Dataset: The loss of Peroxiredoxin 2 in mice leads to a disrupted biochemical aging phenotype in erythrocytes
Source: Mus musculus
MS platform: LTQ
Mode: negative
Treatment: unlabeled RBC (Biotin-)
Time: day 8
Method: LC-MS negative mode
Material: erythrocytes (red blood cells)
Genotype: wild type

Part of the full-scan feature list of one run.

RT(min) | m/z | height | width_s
3.98 | 368.4 | 9.6e2 | 6
3.98 | 429.0 | 9.3e2 | 5
3.98 | 228.3 | 3.8e3 | 9
3.98 | 298.2 | 2.3e3 | 2
3.98 | 367.5 | 9.7e2 | 2
3.98 | 412.5 | 9.3e2 | 14
3.99 | 478.0 | 1.7e3 | 7
3.99 | 341.1 | 1.7e3 | 3
3.99 | 370.6 | 1.6e3 | 8
3.99 | 413.1 | 1.1e3 | 4
4.00 | 345.1 | 1.8e3 | 4
4.00 | 584.1 | 1.1e3 | 4
4.00 | 343.4 | 1.1e3 | 5
4.00 | 387.8 | 1.1e3 | 6
4.01 | 329.5 | 1.6e3 | 4
4.01 | 339.4 | 1.6e3 | 5
4.01 | 327.4 | 1.5e3 | 7
4.01 | 379.4 | 1.1e3 | 5
4.01 | 501.6 | 1.0e3 | 9
4.01 | 384.8 | 1.0e3 | 2
4.01 | 390.4 | 9.6e2 | 4
4.02 | 259.1 | 3.4e3 | 3
4.02 | 282.3 | 2.7e3 | 6
4.02 | 387.2 | 1.2e3 | 5
4.02 | 428.0 | 1.0e3 | 8
4.03 | 308.9 | 1.6e3 | 6
4.03 | 344.6 | 1.3e3 | 12
4.03 | 506.8 | 1.1e3 | 6
4.03 | 409.7 | 1.0e3 | 4
4.04 | 484.0 | 1.1e3 | 6
4.04 | 331.6 | 1.0e3 | 6
4.04 | 546.4 | 9.2e2 | 5
4.04 | 252.0 | 2.6e3 | 5
4.04 | 246.7 | 2.6e3 | 4
4.04 | 476.6 | 2.1e3 | 3
4.04 | 490.6 | 2.1e3 | 2
4.04 | 660.1 | 1.7e3 | 3
4.04 | 248.0 | 1.4e3 | 2
4.04 | 601.7 | 1.2e3 | 3
4.04 | 617.2 | 1.1e3 | 3
4.04 | 468.7 | 1.0e3 | 5
4.04 | 407.6 | 1.0e3 | 5
4.04 | 564.1 | 1.0e3 | 3
4.04 | 425.6 | 9.6e2 | 2
4.04 | 442.6 | 9.5e2 | 4
4.04 | 489.1 | 9.5e2 | 3
4.05 | 132.3 | 4.8e3 | 20
4.05 | 215.2 | 3.3e3 | 3
4.05 | 229.9 | 2.9e3 | 4
4.05 | 349.7 | 2.3e3 | 2
4.05 | 295.4 | 2.1e3 | 2
4.05 | 436.5 | 1.5e3 | 4
4.05 | 542.7 | 1.5e3 | 2
4.05 | 392.9 | 1.4e3 | 3
4.05 | 522.4 | 1.4e3 | 2
4.05 | 424.5 | 1.3e3 | 6
4.05 | 335.3 | 1.2e3 | 6
4.05 | 432.9 | 1.2e3 | 3
4.05 | 460.6 | 1.2e3 | 7
4.05 | 444.4 | 1.2e3 | 5
4.05 | 410.9 | 1.2e3 | 5
4.05 | 480.2 | 1.1e3 | 7
4.05 | 486.8 | 1.1e3 | 5
4.05 | 489.7 | 1.1e3 | 2
4.06 | 253.1 | 7.3e3 | 2
4.06 | 316.4 | 6.4e3 | 4
4.06 | 832.4 | 2.2e3 | 3
4.06 | 326.4 | 2.1e3 | 5
4.06 | 467.9 | 1.9e3 | 3
4.06 | 394.6 | 1.8e3 | 3
4.06 | 589.7 | 1.7e3 | 3
4.06 | 409.3 | 1.7e3 | 4
4.06 | 296.2 | 1.6e3 | 4
4.06 | 477.4 | 1.4e3 | 4
4.06 | 378.3 | 1.3e3 | 6
4.06 | 449.8 | 1.3e3 | 2
4.06 | 592.9 | 1.3e3 | 2
4.06 | 503.2 | 1.2e3 | 4
4.06 | 371.8 | 1.1e3 | 3
4.06 | 358.9 | 9.3e2 | 4
4.06 | 314.9 | 8.5e3 | 2
4.06 | 203.1 | 6.7e3 | 2
4.06 | 314.2 | 4.0e3 | 4
4.06 | 315.9 | 3.9e3 | 2
4.06 | 218.0 | 3.3e3 | 3
4.06 | 401.0 | 3.2e3 | 5
4.06 | 434.2 | 2.7e3 | 3
4.06 | 502.5 | 2.2e3 | 5
4.06 | 216.2 | 2.0e3 | 3
4.06 | 273.7 | 1.8e3 | 4
4.06 | 303.8 | 1.7e3 | 3
4.06 | 338.6 | 1.6e3 | 5
4.06 | 461.7 | 1.4e3 | 4
4.06 | 420.7 | 1.4e3 | 6
4.06 | 346.4 | 1.3e3 | 2
4.06 | 464.7 | 1.2e3 | 2
4.06 | 382.7 | 1.2e3 | 3
4.06 | 492.7 | 1.1e3 | 3
4.06 | 478.9 | 1.1e3 | 9
4.06 | 381.7 | 1.1e3 | 3
